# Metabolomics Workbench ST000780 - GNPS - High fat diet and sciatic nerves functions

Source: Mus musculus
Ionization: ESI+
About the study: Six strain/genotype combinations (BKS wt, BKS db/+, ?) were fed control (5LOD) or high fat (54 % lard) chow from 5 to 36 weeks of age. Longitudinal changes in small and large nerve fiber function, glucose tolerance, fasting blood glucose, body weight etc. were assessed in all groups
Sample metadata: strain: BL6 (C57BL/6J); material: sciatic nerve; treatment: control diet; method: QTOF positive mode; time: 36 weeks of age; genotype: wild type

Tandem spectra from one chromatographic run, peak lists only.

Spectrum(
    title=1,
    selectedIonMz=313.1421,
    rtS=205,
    m_z=[59.0627,91.0561,118.0833,149.0236,205.0836,222.1209,239.0760,278.2187,296.1655,313.1413],
    intensity=[81,774,66,999,184,68,117,76,52,228]
)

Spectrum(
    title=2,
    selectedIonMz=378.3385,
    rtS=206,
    m_z=[89.0645,100.1122,201.0450,257.9635,257.9712,279.0920,284.9783,361.2315,361.3332,378.3410],
    intensity=[71,74,130,58,63,999,55,68,374,375]
)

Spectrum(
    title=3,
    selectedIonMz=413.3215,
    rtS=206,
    m_z=[100.1125,148.8881,232.9824,250.9933,293.0029,311.0139,353.0247,353.0686,396.3512,413.3164],
    intensity=[83,140,777,87,999,87,119,114,55,367]
)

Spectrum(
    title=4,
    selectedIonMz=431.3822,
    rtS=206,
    m_z=[59.0634,116.9675,134.9752,134.9826,147.1152,195.0358,195.0562,237.0818,413.3286,431.3841],
    intensity=[30,213,24,23,26,563,44,999,80,158]
)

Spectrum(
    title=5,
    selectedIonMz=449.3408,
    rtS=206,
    m_z=[59.0628,70.0375,116.9700,195.0421,255.0028,259.1670,388.9695,414.3306,432.3361,449.3398],
    intensity=[527,50,146,210,192,97,89,291,558,999]
)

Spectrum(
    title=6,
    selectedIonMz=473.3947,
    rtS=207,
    m_z=[59.0640,88.0777,116.9677,195.0355,237.0802,279.0916,353.1920,353.2362,413.2509,473.3934],
    intensity=[64,580,128,885,147,550,52,337,194,999]
)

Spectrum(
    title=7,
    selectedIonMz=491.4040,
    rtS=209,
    m_z=[59.0635,100.1127,116.9695,126.0234,195.0371,409.2823,431.2393,431.2599,474.3569,491.4006],
    intensity=[318,98,109,215,146,122,248,168,721,999]
)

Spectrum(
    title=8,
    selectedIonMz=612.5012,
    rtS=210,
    m_z=[428.9771,457.0055,487.0449,487.0630,505.0709,517.0930,554.3231,571.3856,595.4711,612.4955],
    intensity=[116,163,164,150,78,79,61,62,352,999]
)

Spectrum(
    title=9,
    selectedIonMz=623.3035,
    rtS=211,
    m_z=[59.0629,261.1376,525.3730,561.2455,563.1379,563.2685,623.3010],
    intensity=[135,9,25,26,13,77,999]
)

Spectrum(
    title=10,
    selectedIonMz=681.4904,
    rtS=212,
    m_z=[133.0857,177.1140,195.0364,519.2639,621.0645,621.2440,663.4574,672.9930,679.3283,681.4922],
    intensity=[101,107,112,143,75,169,78,130,118,999]
)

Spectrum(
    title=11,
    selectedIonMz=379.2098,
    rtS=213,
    m_z=[149.0251,214.9530,258.9556,275.0346,279.0890,280.0905,280.1067,344.3081,362.3027,362.3327],
    intensity=[988,724,999,302,711,408,571,591,346,303]
)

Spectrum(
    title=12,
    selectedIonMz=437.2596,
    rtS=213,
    m_z=[59.0623,195.0338,256.9668,316.9775,389.2369,419.2386,420.3077,437.2613],
    intensity=[519,186,711,91,202,88,175,999]
)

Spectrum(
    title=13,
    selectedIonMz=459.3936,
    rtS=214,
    m_z=[59.0630,100.1137,101.1163,323.2260,324.2245,325.2260,371.1819,397.2693,399.2720,459.3965],
    intensity=[406,281,136,214,206,138,85,33,73,999]
)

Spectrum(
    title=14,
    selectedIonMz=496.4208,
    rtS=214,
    m_z=[133.0847,177.1069,184.0765,283.1736,408.4256,478.3177,479.3906,479.4097,479.5038,496.4177],
    intensity=[189,80,234,404,106,85,161,64,89,999]
)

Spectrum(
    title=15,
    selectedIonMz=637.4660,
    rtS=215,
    m_z=[89.0601,133.0871,195.0371,265.1610,393.0862,496.4083,579.4106,581.2371,628.9541,637.4662],
    intensity=[27,34,66,25,28,45,26,71,155,999]
)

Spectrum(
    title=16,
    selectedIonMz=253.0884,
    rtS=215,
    m_z=[59.0629,88.9380,114.9532,116.9680,134.9779,152.9882,195.0360,253.0898],
    intensity=[377,23,29,664,56,21,999,115]
)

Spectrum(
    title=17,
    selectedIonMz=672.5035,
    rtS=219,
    m_z=[227.1317,381.2343,399.2408,467.3764,483.3681,547.0236,559.0670,637.4624,655.4789,672.5037],
    intensity=[202,100,542,292,190,174,157,467,123,999]
)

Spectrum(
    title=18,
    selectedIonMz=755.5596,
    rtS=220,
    m_z=[323.2253,341.3034,397.2710,462.2661,480.2790,498.2900,663.5152,681.5300,738.5403,755.5665],
    intensity=[246,120,476,132,396,217,258,201,129,999]
)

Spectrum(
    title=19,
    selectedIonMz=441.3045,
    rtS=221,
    m_z=[82.9491,157.0352,175.0436,307.2416,341.2945,364.2035,381.3016,382.3087,383.3116,441.3065],
    intensity=[45,21,268,87,31,24,65,289,290,999]
)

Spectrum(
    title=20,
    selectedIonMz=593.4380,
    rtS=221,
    m_z=[89.0585,133.0896,184.0752,185.0656,195.0352,414.2977,584.9314],
    intensity=[71,173,408,51,105,721,999]
)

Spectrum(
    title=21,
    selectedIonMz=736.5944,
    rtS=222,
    m_z=[341.3045,342.3084,343.3108,359.3155,360.3192,361.3211,377.3449,378.2897,378.3470,557.4427],
    intensity=[301,354,226,384,595,380,339,999,240,903]
)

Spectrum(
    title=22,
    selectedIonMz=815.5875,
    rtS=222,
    m_z=[323.2251,341.2354,397.2622,415.2720,457.2830,663.5202,681.5308,755.5677,815.5896],
    intensity=[245,31,104,58,999,101,102,413,920]
)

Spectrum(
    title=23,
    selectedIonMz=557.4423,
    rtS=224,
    m_z=[131.0009,223.0523,245.1579,323.2242,341.2365,341.3025,378.2891,397.2607,415.2703,557.4423],
    intensity=[28,44,95,227,22,31,999,25,124,690]
)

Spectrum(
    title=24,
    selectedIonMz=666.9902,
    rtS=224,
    m_z=[184.0793,308.6867,377.2735,487.8397,513.2374,531.2646,666.9830],
    intensity=[23,358,81,999,38,57,257]
)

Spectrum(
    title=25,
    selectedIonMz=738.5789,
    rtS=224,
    m_z=[361.3221,362.3219,378.7936,379.2949,379.7927,380.2888,557.9418,558.4479,558.9432,559.4425],
    intensity=[391,286,310,591,355,379,260,340,505,999]
)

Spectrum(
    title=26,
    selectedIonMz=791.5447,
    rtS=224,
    m_z=[323.2253,341.2356,397.2615,415.2721,433.2385,489.3044,663.5217,681.5297,755.5629,791.5433],
    intensity=[189,28,134,87,89,21,154,229,326,999]
)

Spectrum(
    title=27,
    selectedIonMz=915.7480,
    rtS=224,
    m_z=[323.2251,378.2899,557.4433,557.9401,736.5930,915.7529],
    intensity=[22,490,999,28,285,22]
)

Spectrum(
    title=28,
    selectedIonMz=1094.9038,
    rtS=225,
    m_z=[359.3140,376.3408,377.3510,378.2888,557.4427,557.9468,736.5950,737.1017,915.7529,1094.8929],
    intensity=[26,36,21,246,999,117,314,52,98,22]
)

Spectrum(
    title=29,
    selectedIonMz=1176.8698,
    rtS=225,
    m_z=[460.2576,664.5166,755.5638,756.5696,816.5994,817.5896,818.5602,1114.8627,1176.8811],
    intensity=[107,23,156,277,22,31,999,56,34]
)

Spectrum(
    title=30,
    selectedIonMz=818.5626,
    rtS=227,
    m_z=[323.2245,341.2357,397.2619,459.2857,460.2563,663.5256,681.5332,755.5674,756.5682,818.5629],
    intensity=[166,20,60,19,681,20,22,55,46,999]
)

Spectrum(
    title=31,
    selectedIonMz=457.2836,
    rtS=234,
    m_z=[323.2251,341.2339,379.2534,396.9939,397.2628,457.2821],
    intensity=[999,96,24,31,114,883]
)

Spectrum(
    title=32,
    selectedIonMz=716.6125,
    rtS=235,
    m_z=[358.3073,381.2961],
    intensity=[999,277]
)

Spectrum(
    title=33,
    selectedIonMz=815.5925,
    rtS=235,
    m_z=[184.0729,323.2256,341.2415,397.2682,415.2778,457.2836,663.5270,681.5303,755.5681,815.5886],
    intensity=[38,212,19,79,45,877,75,96,325,999]
)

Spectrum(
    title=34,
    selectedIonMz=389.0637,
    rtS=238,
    m_z=[116.9680,134.9783,152.9905,195.0360,329.0044,371.0533,389.0653],
    intensity=[239,48,20,999,22,248,87]
)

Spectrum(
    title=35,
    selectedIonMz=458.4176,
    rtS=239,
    m_z=[83.0878,100.1126,323.2266,323.2411,324.2274,397.2616,398.2593,416.2789,441.3846,458.4182],
    intensity=[101,905,235,124,999,69,291,94,97,650]
)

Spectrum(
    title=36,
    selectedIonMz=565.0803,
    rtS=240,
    m_z=[116.9697,195.0352,252.9552,268.9493,310.9943,329.0068,353.0468,371.0550],
    intensity=[24,267,21,30,54,118,40,999]
)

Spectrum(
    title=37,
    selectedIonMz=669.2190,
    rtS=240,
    m_z=[59.0628,195.0352,390.9735,471.2870,548.9529,607.2584,669.2219],
    intensity=[313,50,31,11,24,13,999]
)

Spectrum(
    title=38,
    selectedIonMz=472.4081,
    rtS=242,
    m_z=[59.0620,100.1139,103.0776,149.0244,205.9954,338.1997,338.2120,341.3156,412.2598,413.2625],
    intensity=[886,378,211,427,705,538,243,506,230,999]
)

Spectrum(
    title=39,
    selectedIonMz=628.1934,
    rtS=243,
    m_z=[223.0632,267.0001,281.0509,297.0798,341.0149,355.0699,371.1011,429.0902,445.1196,628.1941],
    intensity=[223,178,192,92,148,883,999,160,250,563]
)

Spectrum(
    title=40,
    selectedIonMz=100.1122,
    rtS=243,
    m_z=[53.0417,55.0577,83.0878,100.1148],
    intensity=[47,999,730,567]
)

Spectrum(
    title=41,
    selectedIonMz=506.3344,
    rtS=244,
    m_z=[100.1125,116.9706,195.0358,341.3085,359.3111,359.3264,397.3297,489.3622,489.4215,506.3337],
    intensity=[676,77,387,43,80,66,465,113,77,999]
)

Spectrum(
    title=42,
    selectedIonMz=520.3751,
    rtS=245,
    m_z=[171.1405,323.2209,348.3611,366.3611,366.3866,381.2928,460.2589,460.2827,502.3714,520.3698],
    intensity=[41,123,178,65,59,33,125,45,111,999]
)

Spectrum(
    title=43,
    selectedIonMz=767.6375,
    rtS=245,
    m_z=[117.0912,175.1315,233.1736,483.3502,750.6039,750.6516,767.6287],
    intensity=[54,83,48,999,187,37,506]
)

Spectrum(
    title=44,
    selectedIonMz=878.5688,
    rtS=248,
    m_z=[415.1751,471.2363,527.3060,563.2327,581.2446,637.3010,675.3633,693.3611,749.4150,878.5745],
    intensity=[145,110,183,90,86,92,76,120,164,999]
)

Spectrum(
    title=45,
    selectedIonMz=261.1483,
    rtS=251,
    m_z=[98.9764,99.9785,140.0033,141.0074,141.0432,158.9947,159.0322,159.9984,160.0361,201.0480],
    intensity=[999,210,107,108,149,194,53,95,114,174]
)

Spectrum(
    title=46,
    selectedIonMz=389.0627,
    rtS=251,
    m_z=[116.9677,134.9788,195.0360,371.0554,389.0652],
    intensity=[269,34,999,186,75]
)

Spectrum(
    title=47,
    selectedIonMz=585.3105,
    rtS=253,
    m_z=[116.9685,134.9801,195.0349,311.3086,585.3085],
    intensity=[107,25,999,21,157]
)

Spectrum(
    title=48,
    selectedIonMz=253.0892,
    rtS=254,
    m_z=[59.0628,88.9386,114.9538,116.9680,134.9776,152.9884,195.0359,253.0910],
    intensity=[403,21,26,639,52,25,999,111]
)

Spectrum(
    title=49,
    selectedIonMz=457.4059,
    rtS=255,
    m_z=[198.9946,232.9796,293.0435,314.9810,323.2260,341.2364,396.9891,397.2810,440.2852,457.4055],
    intensity=[69,130,52,120,851,223,183,171,77,999]
)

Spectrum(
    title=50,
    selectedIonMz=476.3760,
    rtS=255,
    m_z=[89.0601,126.0233,133.0914,171.1347,227.1946,227.2169,459.2637,459.2908,476.3727],
    intensity=[48,421,30,42,232,58,192,27,999]
)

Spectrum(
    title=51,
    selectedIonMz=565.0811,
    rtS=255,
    m_z=[116.9686,152.9957,192.8967,195.0359,268.9594,310.9985,329.0090,371.0523,424.3833,565.0760],
    intensity=[76,26,23,384,34,41,106,999,104,105]
)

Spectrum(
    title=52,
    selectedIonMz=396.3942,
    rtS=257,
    m_z=[59.0635,101.0591,113.1339,149.0234,232.9830,249.0771,261.1492,336.3163,379.2175,396.3961],
    intensity=[492,80,98,999,99,97,209,153,450,358]
)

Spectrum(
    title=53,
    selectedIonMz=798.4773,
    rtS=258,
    m_z=[119.0860,391.2797,431.2206,521.4589,613.5315,699.3611,780.9983,781.4993,795.9943,798.4717],
    intensity=[32,62,54,234,32,69,37,37,37,999]
)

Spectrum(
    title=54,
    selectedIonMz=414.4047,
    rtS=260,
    m_z=[59.0627,88.0767,232.9827,233.9800,292.9999,294.0049,312.0115,396.2948,397.3056,414.4051],
    intensity=[999,49,87,105,138,114,60,51,51,601]
)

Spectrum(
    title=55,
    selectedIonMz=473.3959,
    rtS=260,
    m_z=[59.0629,116.9687,195.0361,237.0817,237.0934,279.0912,298.2847,413.0273,413.2599,473.3911],
    intensity=[789,206,999,310,80,668,83,122,270,595]
)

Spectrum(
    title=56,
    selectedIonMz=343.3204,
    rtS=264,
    m_z=[105.0321,163.0779,180.9892,195.0368,239.0011,240.2299,261.1085,315.0773,326.2704,326.3456],
    intensity=[384,445,308,145,884,999,168,148,150,667]
)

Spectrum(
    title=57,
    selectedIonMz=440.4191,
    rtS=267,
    m_z=[59.0634,100.1129,149.0242,381.2894,405.2606,423.2780,423.3100,423.3739,423.4247,440.4163],
    intensity=[999,309,409,154,370,203,162,284,243,772]
)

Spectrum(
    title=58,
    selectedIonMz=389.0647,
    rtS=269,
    m_z=[116.9686,134.9786,152.9889,195.0356,371.0539,389.0635],
    intensity=[306,50,22,999,198,80]
)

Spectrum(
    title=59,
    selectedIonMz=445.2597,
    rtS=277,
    m_z=[107.9659,164.9844,179.0033,194.9946,195.0357,247.0632,247.0798,261.0860,427.2471,427.2797],
    intensity=[41,83,224,47,36,95,41,56,999,69]
)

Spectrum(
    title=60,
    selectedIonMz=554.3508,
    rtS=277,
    m_z=[217.0173,355.0706,360.3193,436.3251,554.3527],
    intensity=[999,24,56,20,211]
)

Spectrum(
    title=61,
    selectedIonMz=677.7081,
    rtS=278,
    m_z=[303.3055,304.3097,305.3131,321.3159,322.3185,323.3230,338.3419,339.3456,340.3484],
    intensity=[33,53,25,60,119,53,546,999,536]
)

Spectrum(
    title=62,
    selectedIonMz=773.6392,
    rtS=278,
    m_z=[184.0737,376.2879,419.3120,436.3087,773.6350],
    intensity=[110,165,64,999,993]
)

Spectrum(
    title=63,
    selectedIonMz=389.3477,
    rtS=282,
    m_z=[116.9686,134.9788,195.0366,371.0539],
    intensity=[317,45,999,206]
)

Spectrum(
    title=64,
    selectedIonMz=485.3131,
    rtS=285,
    m_z=[351.2557,369.2672,425.2938,425.3288,483.7658,485.3119],
    intensity=[942,141,130,25,26,999]
)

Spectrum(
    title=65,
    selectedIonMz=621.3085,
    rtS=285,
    m_z=[223.0521,271.2054,279.1143,335.1764,397.0588,433.1527,453.1207,509.1821,565.2439,621.3049],
    intensity=[88,59,84,86,28,37,134,420,264,999]
)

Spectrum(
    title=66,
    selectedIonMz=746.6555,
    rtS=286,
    m_z=[125.1066,184.0740,360.3205,409.3264,605.5311,746.6534],
    intensity=[37,85,414,999,25,87]
)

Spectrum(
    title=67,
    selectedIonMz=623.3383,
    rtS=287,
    m_z=[223.0524,224.0561,336.1800,454.1269,455.1257,509.1822,510.1870,511.1915,566.2482,567.2523],
    intensity=[151,120,124,185,231,106,526,999,183,787]
)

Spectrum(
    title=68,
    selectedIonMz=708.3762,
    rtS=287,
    m_z=[88.0776,509.1848,565.2447,621.3082,708.3745],
    intensity=[103,16,16,139,999]
)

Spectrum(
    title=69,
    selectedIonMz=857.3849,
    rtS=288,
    m_z=[116.9690,195.0360,237.0835,386.2725,643.2848,671.4982,672.5013,857.3822],
    intensity=[27,217,999,24,30,77,567,458]
)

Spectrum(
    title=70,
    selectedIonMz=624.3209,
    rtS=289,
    m_z=[224.0548,337.1832,455.1262,456.1299,510.1866,511.1902,512.1910,567.2502,568.2554,624.3152],
    intensity=[30,26,38,42,32,91,133,41,132,999]
)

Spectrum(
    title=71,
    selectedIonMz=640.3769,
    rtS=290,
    m_z=[336.1799,337.1823,454.1238,455.1263,510.1870,511.1891,566.2479,567.2509,622.3102,623.3115],
    intensity=[36,30,45,60,142,250,64,245,53,999]
)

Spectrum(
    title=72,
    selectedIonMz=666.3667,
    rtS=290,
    m_z=[279.1122,433.1509,453.1207,509.1858,565.2485,621.3070,666.3657],
    intensity=[18,26,28,105,65,855,999]
)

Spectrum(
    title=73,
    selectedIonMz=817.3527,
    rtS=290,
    m_z=[116.9685,195.0363,196.0402,197.0416,644.2834],
    intensity=[64,999,312,79,22]
)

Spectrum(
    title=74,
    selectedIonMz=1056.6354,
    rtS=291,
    m_z=[509.1862,565.2438,621.3063,638.3317,644.2908,1056.6396],
    intensity=[42,67,999,340,25,144]
)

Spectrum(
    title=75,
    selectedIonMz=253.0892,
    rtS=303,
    m_z=[59.0628,88.9384,114.9525,116.9684,134.9787,152.9884,195.0358,253.0874],
    intensity=[419,28,27,794,73,38,999,96]
)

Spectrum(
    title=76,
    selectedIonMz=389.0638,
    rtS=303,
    m_z=[116.9682,134.9787,152.9889,195.0360,371.0541,389.0632],
    intensity=[298,42,22,999,175,62]
)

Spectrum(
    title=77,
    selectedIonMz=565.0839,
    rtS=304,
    m_z=[116.9692,195.0356,310.9925,329.0078,353.0397,371.0526],
    intensity=[32,251,38,129,26,999]
)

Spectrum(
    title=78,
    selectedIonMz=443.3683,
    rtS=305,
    m_z=[191.1774,195.0395,257.0056,339.0034,357.0059,366.3419,385.3364,425.3821,426.3609,443.3686],
    intensity=[48,67,56,202,98,313,102,113,60,999]
)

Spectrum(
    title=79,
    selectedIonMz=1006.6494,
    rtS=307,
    m_z=[623.4847,623.5076,635.2476,653.2592,709.3109,765.3843,821.4399,944.4664,944.5020,1006.6600],
    intensity=[37,83,47,91,106,134,106,119,47,999]
)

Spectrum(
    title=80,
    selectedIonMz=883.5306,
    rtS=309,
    m_z=[283.0173,313.2663,367.2780,599.5247,623.4980,696.4958,697.5089,698.5217,823.4465,883.5230],
    intensity=[23,13,22,17,613,18,46,375,15,999]
)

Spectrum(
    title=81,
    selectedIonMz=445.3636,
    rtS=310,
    m_z=[59.0616,179.0710,195.0377,280.9634,296.9948,307.3038,404.3017,417.3904,426.9977,445.3638],
    intensity=[113,140,100,66,135,126,157,267,135,999]
)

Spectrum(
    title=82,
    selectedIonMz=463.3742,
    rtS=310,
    m_z=[59.0630,195.0339,270.9923,315.0276,342.0016,368.3371,463.3727],
    intensity=[26,78,12,66,104,29,999]
)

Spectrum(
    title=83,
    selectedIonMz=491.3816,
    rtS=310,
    m_z=[59.0623,100.1120,101.1146,101.1224,116.9710,174.1235,195.0390,456.3567,491.3812],
    intensity=[448,40,30,10,43,13,70,341,999]
)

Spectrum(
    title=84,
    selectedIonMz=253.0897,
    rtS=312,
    m_z=[59.0632,88.9369,114.9528,116.9681,134.9784,152.9879,195.0361,253.0893],
    intensity=[437,23,31,711,65,25,999,115]
)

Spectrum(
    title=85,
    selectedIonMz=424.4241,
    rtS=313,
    m_z=[59.0624,89.0601,149.0209,195.0344,239.1434,365.3431,389.3253,407.1523,407.3459,424.4225],
    intensity=[784,73,133,107,226,165,57,58,58,999]
)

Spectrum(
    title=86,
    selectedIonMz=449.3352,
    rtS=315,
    m_z=[59.0622,116.9671,195.0346,244.8199,255.0024,372.9839,388.9672,431.0168,449.3296,449.3408],
    intensity=[999,543,310,199,570,368,411,439,327,173]
)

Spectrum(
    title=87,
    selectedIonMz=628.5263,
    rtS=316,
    m_z=[195.0367,317.2318,335.2399,353.2540,355.0728,370.2732,371.1010,388.2828,498.4112,628.5286],
    intensity=[509,150,158,186,197,435,176,627,187,999]
)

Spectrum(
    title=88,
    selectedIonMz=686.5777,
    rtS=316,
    m_z=[59.0650,182.0837,195.0339,262.0479,469.3747,545.4288,545.4686,571.4604,684.2529,686.5750],
    intensity=[91,187,109,465,104,154,252,143,94,999]
)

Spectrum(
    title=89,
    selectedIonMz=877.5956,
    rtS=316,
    m_z=[313.2733,314.2779,599.5017,600.5058,860.5340],
    intensity=[35,23,205,999,199]
)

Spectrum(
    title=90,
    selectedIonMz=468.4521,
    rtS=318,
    m_z=[59.0629,168.1681,180.1707,283.1795,381.3127,468.4519],
    intensity=[864,20,51,123,87,999]
)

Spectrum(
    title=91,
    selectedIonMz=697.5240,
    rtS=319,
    m_z=[146.9812,492.4789,514.4590,546.3918,571.3669,638.4485,697.5193],
    intensity=[10,7,216,7,22,316,999]
)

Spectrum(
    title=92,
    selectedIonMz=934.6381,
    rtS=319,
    m_z=[471.2361,527.2988,581.2357,637.2976,675.3492,693.3608,731.4119,749.4219,805.4842,934.6335],
    intensity=[141,239,145,209,128,294,204,446,161,999]
)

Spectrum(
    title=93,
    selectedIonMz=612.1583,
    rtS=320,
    m_z=[207.0313,223.0629,281.0508,297.0822,299.0588,355.0689,371.1097,373.0769,595.1464,612.1589],
    intensity=[285,416,999,772,192,987,217,112,260,693]
)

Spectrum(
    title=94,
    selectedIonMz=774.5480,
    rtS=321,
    m_z=[184.0751,339.2898,354.2818,575.4981,589.5076,594.5790,608.4645,743.4593,756.6390,774.5558],
    intensity=[180,42,758,68,31,85,52,35,53,999]
)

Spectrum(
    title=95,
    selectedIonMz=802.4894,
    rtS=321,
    m_z=[184.0730,590.4517,608.4630],
    intensity=[109,45,999]
)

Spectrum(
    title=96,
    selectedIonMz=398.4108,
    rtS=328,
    m_z=[59.0632,149.0252,150.0238,303.9645,338.9658,340.3538,381.2934,381.3554,381.3708,398.4078],
    intensity=[999,53,36,26,78,89,21,34,22,254]
)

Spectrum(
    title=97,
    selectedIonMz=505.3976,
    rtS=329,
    m_z=[59.0630,116.9637,195.0369,311.1165,400.9783,445.3745,505.3980],
    intensity=[563,11,131,18,14,39,999]
)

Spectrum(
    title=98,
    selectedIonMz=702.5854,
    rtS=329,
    m_z=[125.0005,184.0733,185.0764,684.5485],
    intensity=[28,999,181,34]
)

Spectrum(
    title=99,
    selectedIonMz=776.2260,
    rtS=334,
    m_z=[281.0496,341.0189,355.0689,371.1006,429.0874,445.1177,503.1033,591.5213,741.1912,776.2280],
    intensity=[175,199,410,399,221,199,161,116,123,999]
)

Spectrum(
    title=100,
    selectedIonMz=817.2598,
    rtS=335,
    m_z=[59.0631,184.0738,195.0363,264.2706,548.5247,674.5008,674.5490,710.5959,800.5330,817.2542],
    intensity=[90,57,64,60,33,36,30,34,31,999]
)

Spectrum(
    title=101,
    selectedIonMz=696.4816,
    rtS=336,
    m_z=[119.0871,133.0651,411.3156,545.3793,661.4512,679.4544,679.5334,696.4821],
    intensity=[129,36,24,35,52,999,41,389]
)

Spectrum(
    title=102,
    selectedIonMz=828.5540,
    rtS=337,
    m_z=[184.0732,551.4995,634.4741,711.5994,713.6020,770.5543,810.6818,811.5308,825.8899,828.5472],
    intensity=[161,169,17,25,23,17,15,54,14,999]
)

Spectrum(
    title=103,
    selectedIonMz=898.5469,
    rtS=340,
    m_z=[184.0732,577.5140,704.5199,898.5492],
    intensity=[122,29,999,308]
)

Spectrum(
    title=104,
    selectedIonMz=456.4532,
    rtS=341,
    m_z=[59.0622,232.9790,292.0157,316.9043,344.9341,368.2881,421.2664,439.3619,439.3772,456.4496],
    intensity=[989,91,102,87,117,230,134,114,251,999]
)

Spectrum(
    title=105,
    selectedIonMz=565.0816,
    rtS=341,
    m_z=[116.9696,195.0357,268.9513,310.9975,329.0040,353.0435,369.8550,371.0530,565.0812],
    intensity=[33,280,51,50,140,40,30,999,93]
)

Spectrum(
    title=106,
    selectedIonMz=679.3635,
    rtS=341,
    m_z=[59.0623,124.9991,184.0725,185.0764,450.3303,677.3334,679.3601],
    intensity=[73,39,714,155,39,24,999]
)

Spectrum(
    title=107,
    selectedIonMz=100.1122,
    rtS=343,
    m_z=[53.0418,54.8913,55.0572,83.0877,100.1148],
    intensity=[58,27,999,791,516]
)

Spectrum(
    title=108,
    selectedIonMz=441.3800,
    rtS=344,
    m_z=[59.0629,153.0086,195.0361,276.0549,296.2957,364.1859,383.2912,383.3132,383.3401,441.3820],
    intensity=[999,84,95,113,234,195,267,155,200,613]
)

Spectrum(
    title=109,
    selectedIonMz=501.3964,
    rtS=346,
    m_z=[117.0368,199.1122,217.1263,341.3032,409.3513,427.3517,466.3901,483.3817,484.4000,501.3896],
    intensity=[264,84,47,357,120,101,42,999,83,173]
)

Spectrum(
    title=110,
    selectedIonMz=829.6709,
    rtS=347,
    m_z=[184.0729,313.2712,535.5038,552.4991,553.5160,730.5362,732.6147,811.6762,812.5715,829.6719],
    intensity=[248,26,16,33,23,70,28,17,24,999]
)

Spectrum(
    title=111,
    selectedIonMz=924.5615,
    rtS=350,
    m_z=[184.0738,341.3054,627.5284,730.5335,924.5599],
    intensity=[114,20,53,999,293]
)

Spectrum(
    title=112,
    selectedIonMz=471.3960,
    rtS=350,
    m_z=[72.0438,102.0374,120.0502,132.0498,149.0737,305.3256,323.3329,352.3592,394.3698,471.3973],
    intensity=[14,13,18,25,116,28,19,53,303,999]
)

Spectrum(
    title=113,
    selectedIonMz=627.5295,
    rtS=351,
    m_z=[149.0750,203.1785,341.3046,349.3472,378.3733,403.3581,420.3816,497.4131,609.4651,627.5319],
    intensity=[28,14,158,12,19,15,93,505,266,999]
)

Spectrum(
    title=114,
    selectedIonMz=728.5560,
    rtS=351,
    m_z=[184.0721,308.2950,728.5515],
    intensity=[123,999,628]
)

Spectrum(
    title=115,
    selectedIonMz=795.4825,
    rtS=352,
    m_z=[184.0729,195.0358,358.3112,394.3687,471.3977,583.4506,601.4581,652.5352,778.5717,795.4897],
    intensity=[48,450,424,62,682,285,245,212,297,999]
)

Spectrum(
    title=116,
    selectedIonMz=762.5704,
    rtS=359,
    m_z=[184.0728,185.0758,339.2907,577.5159,603.5270,621.4824,621.5398,703.5710,704.5748],
    intensity=[277,42,25,847,31,351,135,88,999]
)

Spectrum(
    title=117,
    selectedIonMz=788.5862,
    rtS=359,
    m_z=[265.2529,339.2887,352.2845,603.5303,647.5005,730.5313],
    intensity=[21,24,24,999,269,25]
)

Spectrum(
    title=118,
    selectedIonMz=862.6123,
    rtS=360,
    m_z=[184.0733,520.5040,620.6159,628.5319,677.5438,721.4960,782.6422,802.5430,804.5468,844.5956],
    intensity=[53,32,35,78,999,23,42,65,238,24]
)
